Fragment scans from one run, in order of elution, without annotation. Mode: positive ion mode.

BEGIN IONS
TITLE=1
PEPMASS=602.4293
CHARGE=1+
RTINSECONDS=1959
313.2920 8
459.1730 8
515.3500 100
539.5112 8
544.6389 10
546.2018 10
556.6967 7
557.3938 29
558.5365 7
566.7985 10
583.5055 10
584.5448 50
585.5101 57
593.6552 12
END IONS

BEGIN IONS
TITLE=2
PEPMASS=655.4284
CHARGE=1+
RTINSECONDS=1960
227.2347 6
228.2390 6
271.2917 5
328.3952 5
371.4556 6
561.5289 5
581.5270 7
592.5153 5
597.6035 19
598.7942 5
599.4466 22
637.4312 25
638.3876 100
639.2108 5
END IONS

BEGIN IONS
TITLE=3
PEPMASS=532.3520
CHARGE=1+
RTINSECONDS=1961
109.1014 4
123.0801 3
137.9053 4
213.0299 4
231.1802 3
293.2031 8
363.1389 15
364.1697 24
378.1892 8
419.1953 36
420.1988 100
434.2470 4
476.2585 38
517.4015 3
END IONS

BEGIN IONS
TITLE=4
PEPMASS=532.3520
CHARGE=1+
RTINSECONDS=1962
419.2546 4
420.2130 7
458.2869 2
469.4261 3
474.5145 2
475.3853 20
476.2925 100
477.3216 3
487.4552 4
496.5872 2
497.5255 3
514.3622 25
515.4385 13
END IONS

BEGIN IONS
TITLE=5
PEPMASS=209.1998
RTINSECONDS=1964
113.1387 2
149.0564 85
151.1105 6
153.1426 6
167.0720 45
181.1289 4
191.1270 100
192.0190 2
END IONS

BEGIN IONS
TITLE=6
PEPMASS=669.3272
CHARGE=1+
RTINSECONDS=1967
227.2821 7
255.0398 4
277.1980 4
295.2590 41
340.0561 15
384.3114 7
435.3224 5
597.8185 4
611.5099 9
613.1796 8
624.8380 5
634.6382 4
652.1130 100
658.0884 5
END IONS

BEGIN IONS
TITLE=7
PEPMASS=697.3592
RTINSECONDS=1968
305.3810 21
323.3755 82
340.0182 14
584.4967 11
599.6713 16
621.5078 19
639.4591 17
641.4936 19
652.5909 14
662.6461 12
677.2333 11
679.6384 68
680.4641 100
686.2526 28
END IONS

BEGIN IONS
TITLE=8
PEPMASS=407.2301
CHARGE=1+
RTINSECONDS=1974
109.1156 5
111.0718 3
123.1143 8
137.1017 5
151.1691 5
165.0646 6
182.9802 44
277.0986 6
295.0551 100
349.2805 9
351.2867 6
371.4214 6
388.7355 7
389.3837 50
END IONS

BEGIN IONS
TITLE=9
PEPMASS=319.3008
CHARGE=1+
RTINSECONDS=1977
81.1019 8
95.1124 12
109.1066 14
121.0983 7
123.1204 12
135.1152 10
151.1423 8
179.1953 6
205.2251 6
221.2044 7
235.1888 5
249.2989 6
263.2724 9
301.3239 100
END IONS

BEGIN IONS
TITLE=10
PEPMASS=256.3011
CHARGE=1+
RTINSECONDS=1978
125.1499 4
129.1400 3
133.1311 2
137.1560 6
157.1560 5
165.0948 5
169.1690 3
196.1783 6
201.1161 7
203.1418 33
220.1415 3
221.1750 86
238.1870 24
239.1782 100
END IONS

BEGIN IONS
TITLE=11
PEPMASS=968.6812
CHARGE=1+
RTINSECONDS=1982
227.1721 100
255.1746 7
271.1537 2
283.2845 4
340.0065 2
359.2931 4
487.3628 4
531.3628 3
594.1777 23
595.2385 3
612.2457 10
951.5773 19
END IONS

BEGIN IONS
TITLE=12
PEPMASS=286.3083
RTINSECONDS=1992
174.1951 4
240.2223 4
241.1320 5
251.1680 4
268.2859 100
269.2910 39
END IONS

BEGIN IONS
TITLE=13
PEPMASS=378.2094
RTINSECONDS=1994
95.0851 73
97.0642 68
109.1011 76
123.1168 58
131.0710 64
145.0043 74
174.9430 69
183.0353 61
188.2033 66
292.2972 96
329.7195 73
348.0381 56
360.3310 100
363.3347 78
END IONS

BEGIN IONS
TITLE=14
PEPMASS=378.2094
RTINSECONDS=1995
95.1172 8
109.1384 9
123.0803 12
124.1041 10
125.1549 7
157.1128 7
248.1575 18
315.2146 10
319.2549 8
332.3612 7
336.3859 18
360.3648 100
361.3026 40
363.4325 8
END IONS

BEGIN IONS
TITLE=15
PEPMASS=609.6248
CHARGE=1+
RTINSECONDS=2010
283.3538 3
298.3409 8
311.3081 3
312.3443 100
355.0744 27
551.2568 7
553.3250 23
554.4771 6
564.5942 4
591.6090 14
592.5930 15
593.6357 6
598.1797 19
609.6273 30
END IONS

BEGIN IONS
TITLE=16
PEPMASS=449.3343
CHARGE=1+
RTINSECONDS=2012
109.1356 5
123.1005 13
137.0943 5
193.2336 6
235.1717 5
237.2739 4
307.3678 5
389.3871 10
391.4477 8
393.1187 9
403.4436 6
413.4150 15
431.3781 100
432.3733 9
END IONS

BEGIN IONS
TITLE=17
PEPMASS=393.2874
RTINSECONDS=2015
71.0735 13
109.1154 13
114.1120 14
148.9911 52
150.0352 39
151.0766 35
167.1067 11
279.1619 12
280.1672 34
281.1407 52
335.3398 66
351.2815 17
375.3465 100
376.3115 54
END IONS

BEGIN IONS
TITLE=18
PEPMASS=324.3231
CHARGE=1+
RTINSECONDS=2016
69.0943 6
95.0966 6
109.0700 5
123.0771 6
135.1660 6
137.1207 6
163.1479 5
257.2484 9
267.2462 5
283.2453 6
289.2544 31
307.2716 58
308.2738 7
324.3201 100
END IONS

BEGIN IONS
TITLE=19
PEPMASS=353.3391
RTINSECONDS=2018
95.0848 12
97.1005 18
109.1005 40
111.1162 18
121.1004 9
123.1162 24
125.0955 15
137.1316 11
149.1318 28
151.1473 15
191.1785 15
317.3189 9
335.3294 13
353.3372 100
END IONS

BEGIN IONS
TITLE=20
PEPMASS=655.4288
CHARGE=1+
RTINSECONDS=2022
255.2251 6
291.2091 6
309.3268 6
311.3448 6
328.3465 9
371.1454 11
529.4759 7
595.4421 11
597.5377 33
599.2285 20
637.7344 61
638.3775 100
639.1586 6
646.9643 6
END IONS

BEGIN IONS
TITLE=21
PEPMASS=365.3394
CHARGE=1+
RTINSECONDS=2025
95.0848 63
97.1004 40
109.1005 100
111.1163 33
113.0589 68
123.0799 26
123.1162 85
137.0952 35
137.1318 67
151.1475 42
155.1058 36
165.1631 27
347.3289 30
365.3420 58
END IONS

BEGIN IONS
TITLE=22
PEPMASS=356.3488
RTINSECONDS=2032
104.0337 3
184.2055 5
212.2361 5
282.2798 4
282.3147 4
284.3315 5
296.3311 5
310.3456 21
314.3401 8
326.3408 6
328.3561 14
338.3402 80
339.3242 3
356.3529 100
END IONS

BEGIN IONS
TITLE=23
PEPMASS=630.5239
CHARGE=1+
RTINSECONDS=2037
341.3751 3
342.3736 5
431.3383 5
432.3896 7
475.4188 5
476.4372 9
487.4392 2
488.4783 2
517.4664 21
518.3929 100
519.3845 12
543.5026 3
544.4783 7
613.5631 3
END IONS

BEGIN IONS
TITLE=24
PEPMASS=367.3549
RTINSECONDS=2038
95.0847 16
97.1005 18
109.1004 26
111.1161 17
123.1161 30
137.1319 16
149.1318 15
151.1472 11
163.1476 10
309.3131 12
311.1625 13
339.2294 11
349.3456 17
367.3518 100
END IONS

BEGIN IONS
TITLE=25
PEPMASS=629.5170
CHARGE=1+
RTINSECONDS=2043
363.2723 3
364.2799 1
431.3344 32
444.3430 1
461.3320 4
475.3967 11
487.3964 4
500.4040 2
517.3945 49
543.4584 11
556.4664 1
557.4741 1
614.4962 3
629.5193 100
END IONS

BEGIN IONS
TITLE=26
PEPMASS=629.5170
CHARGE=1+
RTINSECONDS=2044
341.3009 4
364.3236 3
431.3461 20
461.3613 5
475.4306 3
487.4370 7
517.4214 100
543.5123 14
END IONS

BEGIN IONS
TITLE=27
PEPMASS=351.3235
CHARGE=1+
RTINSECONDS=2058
95.0848 62
97.1004 40
109.1005 83
111.1161 33
113.0590 36
123.1162 83
137.1319 100
141.0904 33
151.1474 45
165.1630 32
183.1372 73
207.1734 31
333.3134 61
351.3206 69
END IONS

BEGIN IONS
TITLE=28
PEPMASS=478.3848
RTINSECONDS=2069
151.1301 3
300.3322 51
301.3110 3
391.2411 5
405.3047 3
418.4142 3
420.3195 3
421.3071 3
423.2860 6
433.4498 7
442.4044 5
443.2977 3
460.3369 53
461.3117 100
END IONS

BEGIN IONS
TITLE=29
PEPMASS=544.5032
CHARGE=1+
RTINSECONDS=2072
140.0716 5
293.2985 5
405.3941 37
406.3580 5
431.4276 9
432.4148 89
433.4215 17
457.5368 3
488.3459 11
489.3427 22
501.4319 8
526.5389 7
527.4402 9
544.5049 100
END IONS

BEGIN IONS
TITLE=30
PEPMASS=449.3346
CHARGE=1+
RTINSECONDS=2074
109.1401 4
123.0613 11
151.1691 5
165.1769 6
193.1157 3
281.2248 4
375.3268 7
389.3005 8
391.3576 8
393.1302 9
403.3834 7
413.4135 6
431.3846 100
432.3117 4
END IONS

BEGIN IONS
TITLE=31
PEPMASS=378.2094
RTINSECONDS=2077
95.0846 41
109.1006 100
116.9482 32
122.0463 45
123.1162 54
138.1602 31
195.0951 42
301.0818 39
END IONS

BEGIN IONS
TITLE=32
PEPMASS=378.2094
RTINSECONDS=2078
97.1270 12
99.1066 15
109.1461 9
111.1145 15
113.0975 10
115.1254 16
123.1227 12
125.1656 9
157.0707 10
223.2666 10
266.2988 9
343.2045 7
360.3048 100
361.3097 27
END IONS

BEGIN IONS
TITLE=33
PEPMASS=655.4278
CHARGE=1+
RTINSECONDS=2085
341.3555 12
525.4352 9
529.3618 20
540.7479 11
543.4493 100
567.3337 10
579.4861 11
581.5308 14
595.5253 19
597.5816 48
599.4356 15
637.5897 62
638.5020 66
647.1873 12
END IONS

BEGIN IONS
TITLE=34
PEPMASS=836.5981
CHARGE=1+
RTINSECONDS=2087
227.1687 100
487.3727 4
651.5876 56
818.8123 4
819.6802 20
END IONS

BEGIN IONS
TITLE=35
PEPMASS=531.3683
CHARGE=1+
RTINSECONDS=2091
419.3415 4
457.3828 6
471.5076 3
473.5623 4
475.2465 100
485.4267 3
486.3430 7
489.3838 7
495.4709 4
496.4337 3
512.2504 4
513.4308 59
514.5084 6
END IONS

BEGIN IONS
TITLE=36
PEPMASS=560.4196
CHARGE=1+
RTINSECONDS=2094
249.9764 8
430.3596 8
441.3780 15
473.3260 100
502.5723 12
504.3748 36
514.4940 10
515.4229 50
517.4099 10
525.4531 22
541.6273 22
542.5152 80
543.4071 64
552.0157 16
END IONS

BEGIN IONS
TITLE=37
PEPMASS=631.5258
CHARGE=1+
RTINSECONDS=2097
364.2765 1
431.3349 1
432.3372 4
433.3405 3
475.3960 2
476.4008 5
477.4041 3
517.3912 1
518.3990 10
519.4017 12
544.4617 1
545.4655 3
558.4765 1
631.5277 100
END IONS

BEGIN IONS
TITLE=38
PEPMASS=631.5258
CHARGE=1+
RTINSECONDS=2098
431.3613 6
432.3782 16
433.3650 9
462.3920 4
475.4435 3
476.4611 7
488.4626 5
489.4694 5
517.4180 16
518.4764 100
519.4296 81
520.1153 3
544.4954 11
545.4806 11
END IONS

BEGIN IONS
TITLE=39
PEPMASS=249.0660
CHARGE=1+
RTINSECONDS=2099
111.1072 17
133.1111 6
149.1832 26
163.1516 22
167.1670 16
171.0909 5
189.1378 18
191.1660 7
193.2123 23
203.2611 10
205.1434 8
221.1255 13
231.1907 100
239.7978 7
END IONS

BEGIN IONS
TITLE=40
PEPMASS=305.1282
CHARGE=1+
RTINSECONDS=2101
249.0867 100
250.0348 3
287.2697 4
END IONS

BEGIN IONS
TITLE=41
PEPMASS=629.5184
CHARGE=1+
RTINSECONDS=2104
363.2727 2
364.2801 1
431.3350 23
461.3329 3
475.3976 8
487.3971 3
500.4050 1
517.3953 43
543.4594 9
556.4665 1
557.4751 1
614.4972 2
629.5203 100
END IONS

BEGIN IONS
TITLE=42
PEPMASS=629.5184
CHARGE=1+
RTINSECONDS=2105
364.2994 3
431.3679 19
461.3568 5
475.4424 3
487.3893 8
517.3988 100
518.1811 2
543.4956 15
599.5421 2
END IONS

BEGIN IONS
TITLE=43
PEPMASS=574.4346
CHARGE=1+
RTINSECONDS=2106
309.2654 10
462.4542 13
473.4420 36
511.4121 28
515.5795 38
516.4111 20
517.4830 18
518.4604 15
529.4334 100
530.7000 17
538.4348 13
539.4894 15
556.5029 71
557.5265 56
END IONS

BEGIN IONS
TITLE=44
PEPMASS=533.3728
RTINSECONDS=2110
305.3760 5
421.3927 7
459.3625 4
473.4292 36
474.3460 35
475.4281 36
477.3268 9
487.7377 6
488.4910 6
498.4093 8
501.4662 4
503.5990 6
515.4873 100
516.4289 12
END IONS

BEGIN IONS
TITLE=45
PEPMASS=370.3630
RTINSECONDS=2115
296.3669 3
314.1827 5
334.3353 9
335.3401 11
352.3874 100
353.3539 9
END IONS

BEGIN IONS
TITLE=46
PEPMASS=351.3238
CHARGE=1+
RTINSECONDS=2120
95.0848 67
97.1005 40
109.1006 92
111.1163 36
113.0591 28
123.1163 90
137.1319 100
151.1475 48
165.1631 31
179.1788 33
183.1373 70
207.1736 28
333.3137 59
351.3212 72
END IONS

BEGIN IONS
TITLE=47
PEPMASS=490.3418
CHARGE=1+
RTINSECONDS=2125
96.1174 39
99.0788 46
106.9585 29
116.9989 35
294.2617 34
310.8709 39
312.3257 55
378.1805 54
378.2968 100
400.3459 38
473.3578 38
END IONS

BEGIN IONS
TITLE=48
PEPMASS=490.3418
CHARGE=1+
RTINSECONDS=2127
151.1713 4
329.2614 11
360.3135 2
378.2660 11
427.1842 3
430.5065 2
434.3664 16
445.5407 4
446.5329 3
455.3360 20
472.4485 42
473.3259 100
END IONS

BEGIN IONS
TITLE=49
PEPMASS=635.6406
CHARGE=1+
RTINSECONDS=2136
114.9780 3
121.0764 3
122.9790 3
146.8377 3
162.9298 3
184.0730 8
310.9855 4
311.8574 3
375.8944 3
391.9816 4
395.0705 4
467.1925 11
523.2590 100
579.3209 44
END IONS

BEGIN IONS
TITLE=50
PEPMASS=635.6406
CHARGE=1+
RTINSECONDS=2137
298.2780 11
338.3376 100
523.3210 5
579.3376 25
580.3301 5
617.4859 4
618.5298 5
END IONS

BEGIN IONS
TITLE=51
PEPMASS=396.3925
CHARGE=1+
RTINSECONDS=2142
151.1609 7
165.2134 5
270.3068 10
298.2378 7
323.3875 15
327.1840 17
336.3988 10
337.3475 5
340.3037 6
352.3977 10
360.3801 14
368.4283 25
378.3324 100
379.2729 18
END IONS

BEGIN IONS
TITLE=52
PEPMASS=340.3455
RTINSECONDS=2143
199.2213 2
214.2694 2
228.2724 2
241.2820 3
242.2705 3
296.3546 3
303.3774 4
304.3646 6
305.3625 46
323.3797 100
END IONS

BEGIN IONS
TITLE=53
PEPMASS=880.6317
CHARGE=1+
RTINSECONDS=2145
171.1374 3
199.1685 19
227.1996 100
255.2308 21
283.2619 4
END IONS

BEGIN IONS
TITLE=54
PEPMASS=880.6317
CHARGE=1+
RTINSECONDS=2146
199.1473 12
227.1670 100
255.2270 29
283.2545 7
487.3607 3
793.6239 7
862.8358 5
863.6816 21
END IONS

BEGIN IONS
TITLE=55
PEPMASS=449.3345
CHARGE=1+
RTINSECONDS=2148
109.1354 4
123.0808 10
151.2001 4
207.2215 3
305.3528 5
347.4067 4
371.2142 3
389.4596 5
391.4416 5
393.4345 5
403.3423 4
413.4306 10
431.3866 100
432.3327 7
END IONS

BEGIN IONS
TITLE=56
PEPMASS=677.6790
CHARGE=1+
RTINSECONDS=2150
322.3977 5
338.3458 55
339.3650 100
340.3564 58
565.3904 3
621.4512 2
659.6339 5
660.6743 3
END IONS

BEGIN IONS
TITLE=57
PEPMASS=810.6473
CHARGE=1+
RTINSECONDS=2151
120.9654 17
184.0727 67
207.9973 100
227.1991 12
299.6938 5
329.2116 5
337.3463 5
339.2892 7
350.9621 5
361.1912 11
417.2518 12
577.9705 5
603.5314 27
625.5133 26
END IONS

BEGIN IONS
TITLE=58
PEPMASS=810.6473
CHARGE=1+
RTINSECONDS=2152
207.9779 2
338.3506 5
361.2217 3
417.2081 14
473.2657 100
625.4846 11
723.5837 2
792.5288 2
793.6450 3
END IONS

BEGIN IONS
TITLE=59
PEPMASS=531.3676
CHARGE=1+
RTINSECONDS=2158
325.3583 6
369.6848 3
457.3264 9
468.5052 4
471.5030 7
473.4537 11
474.7291 11
475.3857 24
485.5726 7
486.3986 18
496.6076 6
513.3156 100
514.4012 14
522.9648 4
END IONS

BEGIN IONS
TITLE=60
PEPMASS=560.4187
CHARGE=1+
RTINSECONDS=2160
181.0927 8
448.3401 8
473.2597 100
474.1376 10
476.4185 14
497.3857 9
502.5160 11
503.4721 9
504.3651 13
514.5806 8
515.3791 26
541.7176 12
542.4816 66
543.4001 44
END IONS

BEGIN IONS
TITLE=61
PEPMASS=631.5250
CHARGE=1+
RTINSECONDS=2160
364.2765 1
431.3340 3
432.3380 9
433.3407 6
475.3961 2
476.4006 5
477.4036 3
517.3939 2
518.3984 17
519.4009 20
544.4643 2
545.4655 4
616.5040 1
631.5272 100
END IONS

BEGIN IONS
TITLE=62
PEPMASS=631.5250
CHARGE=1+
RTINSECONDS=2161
365.3089 3
431.3681 7
432.3763 16
433.3603 8
462.3815 4
476.4479 4
488.4455 7
489.4482 4
517.5171 22
518.4767 100
519.3887 58
543.6498 3
544.5071 12
545.4872 9
END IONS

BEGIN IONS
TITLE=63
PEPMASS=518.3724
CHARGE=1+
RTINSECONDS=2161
361.1909 63
417.2535 100
431.3341 3
432.3373 11
473.3152 50
END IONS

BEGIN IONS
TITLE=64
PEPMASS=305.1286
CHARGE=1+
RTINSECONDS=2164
249.0489 100
250.0593 3
287.2849 4
END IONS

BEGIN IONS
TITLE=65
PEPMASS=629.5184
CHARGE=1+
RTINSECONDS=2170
364.3374 3
431.3815 19
461.3471 5
475.4192 2
487.4055 8
517.4152 100
518.2305 3
543.5068 15
599.5829 2
END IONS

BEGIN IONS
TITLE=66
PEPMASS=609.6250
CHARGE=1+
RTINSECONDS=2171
281.0483 9
298.3080 21
312.3247 100
355.0702 34
439.1985 20
479.2315 26
495.2651 20
497.2359 19
535.2939 22
553.3028 66
554.2974 8
572.6143 7
578.1617 7
591.3536 15
END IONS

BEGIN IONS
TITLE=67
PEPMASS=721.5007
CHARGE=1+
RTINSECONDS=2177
184.1012 22
410.3975 20
605.6048 24
633.2626 31
647.5946 19
661.6238 51
662.4847 34
663.5486 84
665.2449 48
676.5060 19
685.7452 30
703.4097 100
704.5966 31
705.9479 19
END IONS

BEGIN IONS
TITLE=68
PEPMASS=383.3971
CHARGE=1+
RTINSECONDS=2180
109.1005 8
149.0588 4
247.2406 4
282.3146 5
283.3173 27
285.3325 9
313.3281 9
323.3513 8
324.3327 53
327.0764 100
327.2672 6
341.3587 6
355.3751 17
365.3567 5
END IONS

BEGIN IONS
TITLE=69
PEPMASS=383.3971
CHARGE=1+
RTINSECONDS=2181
271.2467 8
283.3116 14
311.0078 8
323.3420 27
324.3845 30
325.3469 27
327.1354 90
328.1831 18
338.3543 17
341.3800 7
347.1562 9
355.4390 86
365.3686 100
366.3349 14
END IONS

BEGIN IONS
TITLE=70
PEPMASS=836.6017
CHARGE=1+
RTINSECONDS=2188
199.1679 2
227.1493 100
255.1832 4
283.3082 3
487.2634 4
651.5493 40
818.6104 3
819.5938 22
END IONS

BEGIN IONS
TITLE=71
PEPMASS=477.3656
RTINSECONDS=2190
123.1342 5
151.1501 12
191.2119 4
193.2418 7
279.2674 3
293.2816 4
307.3275 4
365.4146 5
420.4427 6
421.3553 15
431.5157 3
441.5206 12
459.4603 100
460.3954 10
END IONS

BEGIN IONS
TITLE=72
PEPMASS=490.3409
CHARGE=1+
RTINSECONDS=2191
97.0999 3
167.0648 2
295.1161 2
316.7495 2
321.1240 10
322.1270 11
377.1862 34
378.1893 100
382.4336 3
434.2510 31
END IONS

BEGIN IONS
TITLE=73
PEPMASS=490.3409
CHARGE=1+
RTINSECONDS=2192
378.1689 5
433.1552 21
434.2550 100
435.0023 2
455.3087 3
472.4711 12
473.4228 17
END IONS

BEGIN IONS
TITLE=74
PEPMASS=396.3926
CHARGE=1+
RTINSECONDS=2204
123.1138 6
192.1960 6
235.2778 5
298.2786 7
309.3300 6
327.3601 13
340.3970 5
341.1814 7
352.4232 9
354.4084 62
364.4077 8
378.4553 100
379.2925 17
396.3871 100
END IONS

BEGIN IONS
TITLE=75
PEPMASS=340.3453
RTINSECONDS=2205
213.2191 2
227.2270 2
255.2888 2
256.2990 3
284.3200 3
303.3429 3
304.3789 7
305.3466 47
312.3040 3
323.3405 100
END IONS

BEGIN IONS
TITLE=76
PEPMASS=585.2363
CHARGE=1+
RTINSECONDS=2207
211.1660 15
339.9765 11
419.2240 3
441.3542 3
475.3307 4
529.3167 4
566.6421 4
568.0666 100
END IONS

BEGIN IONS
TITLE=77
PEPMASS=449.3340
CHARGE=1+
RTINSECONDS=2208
137.1324 4
151.1374 7
289.2370 4
291.2452 4
305.3160 3
323.3495 4
373.4493 3
375.4034 3
389.3263 7
391.3952 7
393.4057 6
413.4633 9
431.4037 100
432.3546 9
END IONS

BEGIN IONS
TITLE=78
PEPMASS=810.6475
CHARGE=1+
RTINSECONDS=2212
120.9659 14
184.0724 84
207.9971 100
227.2003 8
290.3458 4
339.2888 6
361.1918 8
417.2532 8
481.4179 5
603.5314 29
625.5130 26
700.0596 4
720.0943 4
746.0099 4
END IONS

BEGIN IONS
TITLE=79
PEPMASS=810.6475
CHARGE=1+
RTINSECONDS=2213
208.0276 2
361.2555 3
417.3117 11
473.2802 100
625.4960 14
792.5869 3
END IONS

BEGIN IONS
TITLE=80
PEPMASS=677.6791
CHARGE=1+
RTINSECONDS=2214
321.3967 3
322.3238 5
338.3380 53
339.3287 100
340.3077 54
619.5891 4
621.4935 3
659.6584 7
660.6176 3
661.5275 4
END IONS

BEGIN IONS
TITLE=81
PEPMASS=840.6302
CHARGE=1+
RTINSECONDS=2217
199.1547 10
227.1629 100
255.1899 29
271.1716 4
283.2131 7
359.2296 4
654.6084 3
655.6287 23
804.6682 2
806.6264 9
822.5818 16
823.6241 8
END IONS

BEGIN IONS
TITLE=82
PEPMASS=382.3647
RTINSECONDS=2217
95.0848 3
99.0434 3
270.3138 2
282.3141 4
284.3296 24
298.3093 3
312.3242 2
322.3449 37
323.3290 100
340.3539 4
352.3544 2
354.3714 30
364.3574 17
382.3690 68
END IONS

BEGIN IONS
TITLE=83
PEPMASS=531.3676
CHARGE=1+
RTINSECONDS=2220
267.3240 6
269.1766 6
419.4157 10
429.5140 7
457.4686 17
471.4921 18
473.4136 20
474.1883 12
475.3307 87
486.4564 44
495.6566 12
513.5350 100
514.4610 14
523.6897 9
END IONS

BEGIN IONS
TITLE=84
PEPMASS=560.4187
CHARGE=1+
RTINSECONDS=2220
420.3158 13
473.2650 100
475.4349 11
476.4319 25
497.4757 8
502.5996 8
504.3966 15
515.3776 31
516.6095 8
517.4284 6
525.4878 10
542.3741 67
543.3873 35
552.1065 10
END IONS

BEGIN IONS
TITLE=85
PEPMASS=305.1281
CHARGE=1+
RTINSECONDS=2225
249.0665 100
305.1286 66
END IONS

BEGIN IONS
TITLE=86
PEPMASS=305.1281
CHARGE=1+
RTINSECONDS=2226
249.0724 100
287.2406 4
END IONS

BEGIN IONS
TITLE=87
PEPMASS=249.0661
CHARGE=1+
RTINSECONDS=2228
109.1371 16
135.1266 13
149.0843 18
155.0467 6
161.1397 8
175.2240 22
179.0376 8
191.1458 18
193.1836 13
203.1705 10
205.2417 7
207.2022 7
221.2562 7
231.1983 100
END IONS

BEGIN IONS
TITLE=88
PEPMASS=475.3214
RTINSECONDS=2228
109.1006 4
123.1163 5
137.1317 4
148.9901 3
166.9998 5
306.1317 3
307.1352 4
361.1916 11
362.1945 68
363.1971 100
417.2544 3
418.2565 31
419.2598 99
475.3226 37
END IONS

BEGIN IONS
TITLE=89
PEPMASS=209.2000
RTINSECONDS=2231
111.0357 5
121.1072 2
139.1490 6
149.0281 85
151.0814 8
163.1413 4
167.0016 65
182.1763 12
191.0112 100
END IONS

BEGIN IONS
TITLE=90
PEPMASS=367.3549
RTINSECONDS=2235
95.0848 8
97.1005 10
109.1005 15
111.1161 9
123.1162 14
125.0954 5
125.1319 5
137.1319 7
149.1319 9
151.1473 8
163.1477 5
331.3341 5
349.3459 8
367.3508 100
END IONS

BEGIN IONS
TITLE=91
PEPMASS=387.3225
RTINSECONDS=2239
149.0933 2
173.1065 5
201.1035 100
202.0954 5
219.1777 8
261.2642 3
303.3339 2
331.2513 4
352.4325 2
369.3864 25
370.3394 36
END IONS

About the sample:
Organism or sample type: Homo sapiens
Mass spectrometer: LTQ Orbitrap Velos
Extract: MPLEx chloroform phase (lipids)
Treatment: mock infection
Method: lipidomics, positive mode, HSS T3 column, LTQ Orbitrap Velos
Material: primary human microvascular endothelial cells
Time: 12 h
Title: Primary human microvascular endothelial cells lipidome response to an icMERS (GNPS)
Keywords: omics, lipidomics, MERS-CoV
